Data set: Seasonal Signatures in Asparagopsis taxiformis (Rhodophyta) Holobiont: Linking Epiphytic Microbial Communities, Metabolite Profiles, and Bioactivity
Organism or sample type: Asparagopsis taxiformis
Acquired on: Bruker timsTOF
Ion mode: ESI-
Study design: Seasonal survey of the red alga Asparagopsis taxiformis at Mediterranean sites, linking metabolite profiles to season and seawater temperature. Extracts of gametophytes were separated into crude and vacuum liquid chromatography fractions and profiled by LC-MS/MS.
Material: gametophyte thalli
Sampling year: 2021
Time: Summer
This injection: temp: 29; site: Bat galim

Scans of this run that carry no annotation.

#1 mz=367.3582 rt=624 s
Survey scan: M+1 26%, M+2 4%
367.3583 100
126.9035 2

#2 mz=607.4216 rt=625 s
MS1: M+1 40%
367.3559 100
126.9074 57
531.3762 51
211.1317 48
116.9295 46

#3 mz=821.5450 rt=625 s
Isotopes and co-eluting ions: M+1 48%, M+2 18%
821.5444 100
126.9049 9
819.5372 5
506.2107 4
249.1861 4

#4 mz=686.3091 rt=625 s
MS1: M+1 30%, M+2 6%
641.5719 100
642.5826 30
126.9059 29
312.2905 17
116.9292 11
496.2828 11
641.5349 9
684.5022 8
275.1684 8

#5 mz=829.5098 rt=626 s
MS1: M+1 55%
275.2025 100
301.2177 85
249.1856 59
276.2048 15
302.2220 15
250.1908 13
537.3086 11
511.2867 11
785.6628 10
769.4893 6

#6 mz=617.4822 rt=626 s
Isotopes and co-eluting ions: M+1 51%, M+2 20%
363.1839 100
601.4507 83
602.4529 63
531.3716 62
532.3736 37
617.4846 36
364.1880 31
126.9049 30
533.3710 18
603.4586 15

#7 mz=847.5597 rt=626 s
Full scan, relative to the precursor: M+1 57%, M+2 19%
847.5552 100
126.9059 41
301.2182 10
303.2320 10
251.2029 9

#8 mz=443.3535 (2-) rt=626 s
443.3533 100
112.9866 33
365.1625 25
283.2663 17
358.2987 11

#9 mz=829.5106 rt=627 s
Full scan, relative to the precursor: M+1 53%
301.2180 100
249.1866 69
302.2218 20
275.2027 17
537.3084 10
250.1899 8
769.4901 4
485.2772 4
253.0933 4
538.3111 4

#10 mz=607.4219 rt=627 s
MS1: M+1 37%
149.0465 100
531.3765 81
572.4587 77
607.4301 58
530.3256 50

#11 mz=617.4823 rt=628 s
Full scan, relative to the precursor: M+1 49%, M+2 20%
531.3733 100
363.1867 81
601.4520 67
532.3713 38
617.4826 36
602.4556 28
364.1837 21
126.9052 17
602.4255 15
365.1843 12

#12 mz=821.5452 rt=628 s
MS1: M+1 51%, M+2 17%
821.5505 100
126.9046 33
116.9299 17
819.5374 15

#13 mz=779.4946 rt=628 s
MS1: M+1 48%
249.1864 100
251.2019 77
252.2052 19
250.1900 14
487.2910 14
719.4755 9
485.2763 6
235.0839 4
253.0963 4
488.2970 4

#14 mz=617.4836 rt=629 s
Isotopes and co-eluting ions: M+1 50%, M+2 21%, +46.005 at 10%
531.3708 100
601.4503 94
363.1848 94
617.4819 53
532.3768 43
364.1841 40
602.4520 30
126.9220 23
533.3736 22
126.9055 17

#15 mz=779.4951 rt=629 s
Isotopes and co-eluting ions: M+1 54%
251.2018 100
249.1863 95
487.2908 21
252.2048 21
250.1902 17
253.0936 7
235.0846 6
485.2758 6
488.2933 5
719.4732 4

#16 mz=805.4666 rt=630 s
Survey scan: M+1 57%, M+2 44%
805.4688 100
161.1010 29
126.9055 24
275.2043 21
761.5736 19
249.1879 15

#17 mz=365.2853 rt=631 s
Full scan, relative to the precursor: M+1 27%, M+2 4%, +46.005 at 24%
365.2854 100
305.1997 17

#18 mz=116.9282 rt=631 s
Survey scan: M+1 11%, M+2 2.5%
100.9258 100
116.9296 97

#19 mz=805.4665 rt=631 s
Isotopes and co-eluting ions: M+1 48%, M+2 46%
805.4709 100
126.9057 35
161.1013 22
329.2873 21
197.0315 20
315.2009 20
333.2756 20
758.5069 20
255.2288 19
269.2016 19

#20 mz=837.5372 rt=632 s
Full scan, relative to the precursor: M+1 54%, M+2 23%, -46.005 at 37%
317.2133 100
255.2313 59
491.3227 39
253.0934 25
299.2012 19
318.2128 17
791.5298 13
256.2336 13
535.2984 11
792.5300 11

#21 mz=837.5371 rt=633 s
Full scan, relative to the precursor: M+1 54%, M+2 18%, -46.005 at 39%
317.2124 100
255.2333 76
491.3227 30
535.2914 22
299.2030 18
318.2170 17
791.5356 15
792.5347 13
837.5399 13
253.0928 10

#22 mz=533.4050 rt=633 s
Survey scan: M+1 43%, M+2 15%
473.3852 100
474.3880 43
475.3833 9
533.3998 8
126.9037 4
457.3529 3
124.9217 2
219.0874 2

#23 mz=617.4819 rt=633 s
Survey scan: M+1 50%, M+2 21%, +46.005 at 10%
601.4516 100
363.1838 98
531.3703 71
617.4786 48
602.4532 41
532.3746 20
603.4553 18
533.3782 12
283.2644 12
364.1885 11

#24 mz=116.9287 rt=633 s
116.9285 100
100.9270 56

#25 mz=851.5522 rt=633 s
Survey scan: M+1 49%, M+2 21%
317.2123 100
491.3228 65
255.2327 62
299.2017 51
318.2147 35
791.5293 28
253.0945 21
535.2906 20
256.2367 20
126.9048 18

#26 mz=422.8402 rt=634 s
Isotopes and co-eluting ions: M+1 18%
365.2845 100

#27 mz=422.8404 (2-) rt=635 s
365.2849 100
366.2887 9
365.1610 3
383.2956 3
421.3235 2
422.8394 2
300.2870 2

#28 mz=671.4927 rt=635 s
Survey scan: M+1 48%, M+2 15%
671.4929 100
116.9294 32
269.2513 27
281.2510 17
126.9051 12
611.3342 11
374.2319 11
282.2793 10
339.3283 10
282.2510 8

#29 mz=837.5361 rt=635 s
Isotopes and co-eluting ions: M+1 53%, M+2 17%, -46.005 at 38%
317.2112 100
255.2335 81
299.2032 43
491.3210 34
791.5323 29
792.5325 25
492.3283 16
318.2147 15
535.2930 13
126.9057 11

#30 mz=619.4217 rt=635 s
363.1856 100
602.4543 92
601.4525 75
532.3740 70
531.3736 69
603.4460 50
364.1855 48
617.4776 29
533.3740 18
255.2301 15

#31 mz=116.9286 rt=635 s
116.9277 100
100.9266 27

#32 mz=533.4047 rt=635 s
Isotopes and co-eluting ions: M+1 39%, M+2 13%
473.3851 100
474.3864 38
533.3991 10
475.3891 6
473.3503 3
474.3616 2
219.0872 2

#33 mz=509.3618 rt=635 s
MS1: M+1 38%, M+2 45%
126.9048 100

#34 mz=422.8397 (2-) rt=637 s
365.2854 100
366.2898 5
422.8404 4

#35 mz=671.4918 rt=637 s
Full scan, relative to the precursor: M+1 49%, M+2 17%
671.4922 100
116.9288 61
281.2500 32
536.3483 17
269.2516 17
126.9047 15
612.3032 14
593.3260 13
669.4072 13
535.3501 13

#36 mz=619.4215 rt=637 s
363.1843 100
601.4506 76
532.3754 65
602.4548 62
531.3731 51
364.1866 31
365.1822 27
533.3723 25
617.4839 22
603.4479 21

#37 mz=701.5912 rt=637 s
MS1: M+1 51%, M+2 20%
641.5731 100
642.5770 69
643.5723 16
516.2817 8
312.2902 6
255.2322 6
643.5974 5
329.2958 4
116.9262 4

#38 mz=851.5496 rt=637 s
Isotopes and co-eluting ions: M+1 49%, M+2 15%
317.2134 100
255.2315 53
299.2007 36
491.3228 34
126.9050 31
791.5236 25
792.5374 22
535.2911 21
253.0929 17
256.2376 16

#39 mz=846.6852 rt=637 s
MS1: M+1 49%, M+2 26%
846.6864 100
126.9055 46
167.0721 17

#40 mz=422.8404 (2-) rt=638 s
365.2850 100
366.2878 10
422.8409 3

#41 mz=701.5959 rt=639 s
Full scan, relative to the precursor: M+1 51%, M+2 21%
641.5742 100
642.5779 56
643.5736 14
312.2901 10
641.6085 7
516.2848 5
368.3581 4
227.1988 3
642.5054 3

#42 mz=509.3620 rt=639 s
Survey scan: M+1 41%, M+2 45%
509.2585 100

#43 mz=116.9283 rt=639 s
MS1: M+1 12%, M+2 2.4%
116.9289 100
100.9257 55

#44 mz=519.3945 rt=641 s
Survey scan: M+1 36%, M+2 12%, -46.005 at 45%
473.3848 100
474.3891 37
475.3879 6

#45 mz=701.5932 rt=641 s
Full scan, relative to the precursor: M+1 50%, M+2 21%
641.5748 100
642.5772 57
643.5782 18
643.5605 9
435.1981 4
682.0246 4
312.2880 4
516.2881 4
127.0751 4

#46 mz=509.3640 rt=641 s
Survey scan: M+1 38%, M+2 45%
433.2654 100

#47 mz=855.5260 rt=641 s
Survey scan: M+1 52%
301.2175 100
275.2030 87
302.2211 34
276.2059 33
255.2339 18
126.9044 16
537.3051 13
491.3267 11
315.1984 10
303.2239 9

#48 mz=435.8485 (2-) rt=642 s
342.2982 100
339.3246 93
100.0416 80

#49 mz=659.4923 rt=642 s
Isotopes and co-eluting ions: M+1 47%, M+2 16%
659.4943 100
269.2489 36
116.9285 13
612.3265 9
126.9041 9
594.3287 6

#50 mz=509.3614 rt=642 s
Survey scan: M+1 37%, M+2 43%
433.2650 100

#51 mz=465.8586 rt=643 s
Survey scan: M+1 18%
407.2666 100
389.2557 45
342.3015 38
239.2398 27
405.2899 27
338.3094 16
368.3602 15
294.2791 14

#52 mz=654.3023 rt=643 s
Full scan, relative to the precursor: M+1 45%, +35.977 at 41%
112.9862 100
162.9823 30
118.9939 24
113.9881 12
119.0349 11

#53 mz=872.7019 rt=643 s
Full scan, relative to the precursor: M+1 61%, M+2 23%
126.9048 100
872.7078 74
491.3190 34

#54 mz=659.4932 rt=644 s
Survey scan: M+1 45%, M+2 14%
659.4909 100
269.2478 49
255.2327 17
126.9065 13
613.3281 11
171.0163 10
335.1925 9
612.5452 9
185.0815 9

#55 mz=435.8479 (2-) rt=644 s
339.3188 100

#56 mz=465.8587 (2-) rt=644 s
407.2650 100
408.2676 40
342.3042 38
343.3055 17
370.3365 17
463.3471 16
530.3954 15
529.3924 15
502.3699 14
501.3629 14

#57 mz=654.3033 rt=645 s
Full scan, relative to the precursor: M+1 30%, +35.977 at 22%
162.9828 100
118.9922 80
312.2921 39
112.9859 24
195.0235 20
313.2974 7
325.2545 6
221.0028 6

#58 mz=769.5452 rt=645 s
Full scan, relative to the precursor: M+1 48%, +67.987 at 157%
126.9052 100
769.5479 55
281.2505 10
301.2085 10
710.6682 10
767.4880 8
301.2234 8
255.2333 7

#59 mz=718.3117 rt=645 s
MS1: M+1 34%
312.2922 100
313.2941 45
126.9057 21
255.2324 20
253.0900 15
701.5331 15

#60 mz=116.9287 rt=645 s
116.9294 100
100.9253 75

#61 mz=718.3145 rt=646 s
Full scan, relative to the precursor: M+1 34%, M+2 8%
312.2919 100
126.9038 21
313.2914 19
716.5938 17
313.2852 17
303.2278 14
255.2271 13

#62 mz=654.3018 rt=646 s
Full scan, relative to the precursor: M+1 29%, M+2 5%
162.9824 100
118.9922 63
312.2904 28
313.2958 9
119.9969 8
112.9851 7
595.4429 5
169.0855 5
312.2678 4
255.2313 3

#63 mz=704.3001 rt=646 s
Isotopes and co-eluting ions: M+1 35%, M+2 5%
642.5723 100
643.5748 54
641.5773 35
644.5757 13
126.9039 10

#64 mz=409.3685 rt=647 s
365.2841 100
409.3681 9

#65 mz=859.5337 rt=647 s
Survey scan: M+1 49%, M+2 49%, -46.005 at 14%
859.5319 100
216.8333 43
126.9057 31
255.2355 31
275.1993 29
301.2237 25
116.9294 24
277.1756 23
812.5553 23

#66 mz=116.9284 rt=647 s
116.9280 100
100.9263 63

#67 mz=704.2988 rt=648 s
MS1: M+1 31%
642.5748 100
643.5766 38
312.2899 26
641.5728 17
126.9060 16
644.5789 12
644.5563 9
313.2880 8
216.8290 8
645.5724 7

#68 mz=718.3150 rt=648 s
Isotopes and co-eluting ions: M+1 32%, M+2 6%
312.2908 100
313.2951 23
328.2881 8
716.5879 7
243.1997 6
172.0247 6
162.0509 5
579.2685 5

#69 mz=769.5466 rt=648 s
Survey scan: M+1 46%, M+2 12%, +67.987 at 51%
769.5466 100
126.9049 44
301.2184 6
255.2345 6
294.1757 6
302.0692 6
249.1890 5

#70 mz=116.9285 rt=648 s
116.9282 100
100.9269 56

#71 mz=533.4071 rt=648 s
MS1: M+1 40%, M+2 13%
473.3852 100
474.3870 31
475.3867 7
533.3998 5

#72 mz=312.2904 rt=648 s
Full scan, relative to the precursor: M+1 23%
312.2901 100
311.2928 43

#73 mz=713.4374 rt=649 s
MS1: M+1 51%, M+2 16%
713.4389 100
649.3865 20
669.6140 18
381.3383 15

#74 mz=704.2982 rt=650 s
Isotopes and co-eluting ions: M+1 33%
642.5758 100
643.5807 45
644.5793 17
312.2893 15
126.9055 13
365.2896 9
366.2854 8
645.5730 8

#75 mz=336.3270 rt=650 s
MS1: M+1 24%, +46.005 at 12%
336.3283 100

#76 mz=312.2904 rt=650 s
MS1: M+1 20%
253.2164 100

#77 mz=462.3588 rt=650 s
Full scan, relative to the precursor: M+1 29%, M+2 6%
112.0408 100
166.0524 52
462.3571 33
140.0703 18
124.0422 14

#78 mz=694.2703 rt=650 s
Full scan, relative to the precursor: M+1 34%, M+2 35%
677.4412 100
222.0341 61

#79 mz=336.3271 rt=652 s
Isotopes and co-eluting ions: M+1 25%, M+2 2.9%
336.3258 100
336.2657 6

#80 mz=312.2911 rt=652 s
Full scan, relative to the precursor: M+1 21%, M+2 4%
312.2908 100
311.2980 83
312.1616 52
311.1695 48

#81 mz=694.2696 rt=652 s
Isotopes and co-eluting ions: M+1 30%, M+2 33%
255.2320 100
294.0594 51

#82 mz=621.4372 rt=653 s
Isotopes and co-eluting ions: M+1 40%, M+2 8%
621.4302 100
534.3839 73
179.0570 64
533.3776 64
179.0497 59
119.0374 47
149.0434 47
212.0182 45
603.4514 44
360.1812 39

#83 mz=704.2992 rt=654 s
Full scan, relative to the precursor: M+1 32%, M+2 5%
642.5761 100
643.5762 55
641.5724 28
126.9053 19
312.2913 17
365.2848 16
645.5685 14
644.5876 12
644.5635 10
312.2815 10

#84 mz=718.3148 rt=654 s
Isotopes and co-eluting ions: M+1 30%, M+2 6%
312.2909 100
313.2943 16
314.2946 3

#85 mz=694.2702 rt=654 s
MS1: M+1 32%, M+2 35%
301.2168 100
218.8315 76
363.1838 71
227.1981 67
280.2023 67

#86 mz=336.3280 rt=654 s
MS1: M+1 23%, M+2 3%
336.3271 100

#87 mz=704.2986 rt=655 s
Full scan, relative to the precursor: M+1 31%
642.5754 100
643.5714 48
312.2924 26
126.9056 23
644.5713 14
641.5662 12
127.0025 9
313.2896 6

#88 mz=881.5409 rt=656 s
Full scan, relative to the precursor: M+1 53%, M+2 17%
301.2177 100
302.2209 20
537.3061 9
538.3105 3
821.5187 3
253.0940 2

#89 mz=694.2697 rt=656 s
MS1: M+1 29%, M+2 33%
365.2816 100

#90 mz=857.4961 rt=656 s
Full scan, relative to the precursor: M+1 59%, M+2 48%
857.5026 100
797.5381 19
491.3245 17
283.2607 16
126.9045 14
301.2151 14
199.1689 11
235.0786 10
339.2613 10
249.1873 9

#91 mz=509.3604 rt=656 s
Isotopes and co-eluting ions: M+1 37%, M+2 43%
150.0562 100
363.1871 78

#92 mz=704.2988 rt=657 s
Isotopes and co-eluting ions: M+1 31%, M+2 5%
642.5767 100
312.2906 72
643.5779 37
641.5708 30
313.2905 25
644.5745 22
702.5339 13
643.4997 12
645.5806 10
671.3124 8

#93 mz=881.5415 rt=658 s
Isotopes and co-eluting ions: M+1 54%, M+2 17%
301.2172 100
302.2205 16
537.3073 8
538.3112 3
253.0929 3
821.5211 3

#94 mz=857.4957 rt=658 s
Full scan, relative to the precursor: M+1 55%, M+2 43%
857.4991 100
301.2165 29
126.9058 26
491.3216 16
798.5468 15
797.5222 12
216.0116 10
540.3195 10

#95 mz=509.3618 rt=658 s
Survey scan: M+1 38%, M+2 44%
378.1181 100

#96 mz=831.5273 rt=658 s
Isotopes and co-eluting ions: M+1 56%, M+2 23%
301.2170 100
251.2020 48
785.6627 17
786.6713 16
249.1865 13
302.2195 12
252.2050 10
537.3089 7
253.0944 7
275.2003 7

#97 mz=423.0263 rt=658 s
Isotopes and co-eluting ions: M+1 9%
365.2872 100
258.9097 51

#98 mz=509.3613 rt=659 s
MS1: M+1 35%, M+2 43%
150.0545 100
434.2666 85

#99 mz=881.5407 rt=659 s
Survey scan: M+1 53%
301.2173 100
302.2203 17
537.3054 9
253.0941 3
283.2082 3
538.3113 2
821.5309 2

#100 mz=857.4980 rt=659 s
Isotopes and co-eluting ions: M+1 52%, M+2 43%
857.4961 100
126.9059 64
255.2352 28
116.9284 24
181.1238 21
253.0973 21
275.1988 19
283.2693 18

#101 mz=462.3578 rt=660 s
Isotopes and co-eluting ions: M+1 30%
462.3563 100
112.0401 93
184.0608 79
166.0516 50

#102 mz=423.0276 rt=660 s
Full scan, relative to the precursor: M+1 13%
365.2861 100
365.1643 24
116.0446 18

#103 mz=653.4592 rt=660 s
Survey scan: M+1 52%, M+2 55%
312.2917 100
313.2946 61
189.0158 41
516.3492 37
617.4838 37
145.0276 36
352.2818 32
484.3032 30
595.4420 29
161.0281 28

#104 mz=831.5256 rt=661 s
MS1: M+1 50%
303.2331 100
249.1867 86
301.2176 31
251.2016 24
304.2360 19
539.3193 12
785.6689 12
786.6675 9
250.1897 9
302.2222 7

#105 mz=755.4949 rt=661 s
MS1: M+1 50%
249.1860 100
227.2020 80
463.2917 30
228.2056 21
250.1898 16
464.2950 12
235.0826 11
253.0948 9
485.2759 6
695.4799 4

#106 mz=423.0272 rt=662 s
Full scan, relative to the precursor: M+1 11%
365.2855 100

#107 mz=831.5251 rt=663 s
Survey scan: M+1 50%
303.2333 100
249.1866 74
301.2168 56
251.2019 25
304.2370 25
539.3223 19
250.1897 13
785.6673 12
302.2227 10
771.5032 9

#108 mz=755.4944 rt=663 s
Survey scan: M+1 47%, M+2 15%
227.2017 100
249.1855 100
463.2920 25
250.1894 21
228.2039 19
235.0814 11
464.2932 9
695.4717 9
255.2313 7
253.0937 6

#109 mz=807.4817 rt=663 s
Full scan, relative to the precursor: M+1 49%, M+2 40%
807.4766 100
126.9058 91
161.1042 35
329.2902 34
249.1835 25

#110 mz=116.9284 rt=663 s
116.9285 100
100.9253 30

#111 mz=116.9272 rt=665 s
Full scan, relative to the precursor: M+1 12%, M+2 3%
116.9288 100
100.9262 33

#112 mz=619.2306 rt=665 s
363.1842 100
601.4467 96
531.3720 77
602.4523 67
532.3739 40
364.1836 36
533.3715 29
311.2963 25
603.4545 24
365.1842 23

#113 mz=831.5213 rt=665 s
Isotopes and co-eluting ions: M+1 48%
303.2319 100
249.1859 94
301.2164 83
251.2017 35
785.6619 27
304.2363 26
250.1855 22
786.6740 22
539.3237 20
537.3062 15

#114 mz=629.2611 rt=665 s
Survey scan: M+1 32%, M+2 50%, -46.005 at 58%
126.9217 100
124.9258 47

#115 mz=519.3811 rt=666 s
473.3838 100
474.3869 62
475.3792 19
311.2998 6
312.2894 5
312.2792 5
457.3539 5

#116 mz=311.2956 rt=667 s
311.2956 100
275.0887 1

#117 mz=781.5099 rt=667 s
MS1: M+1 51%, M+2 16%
249.1861 100
253.2165 97
489.3070 24
250.1886 15
251.2030 11
485.2773 11
490.3103 10
254.2215 9
721.4871 9
235.0813 8

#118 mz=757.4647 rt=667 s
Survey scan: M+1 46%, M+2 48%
116.9294 100
227.2008 68
250.1890 45
255.2328 44
757.4701 44
249.1860 38
228.2058 28
112.9849 28
463.2907 27
712.5359 24
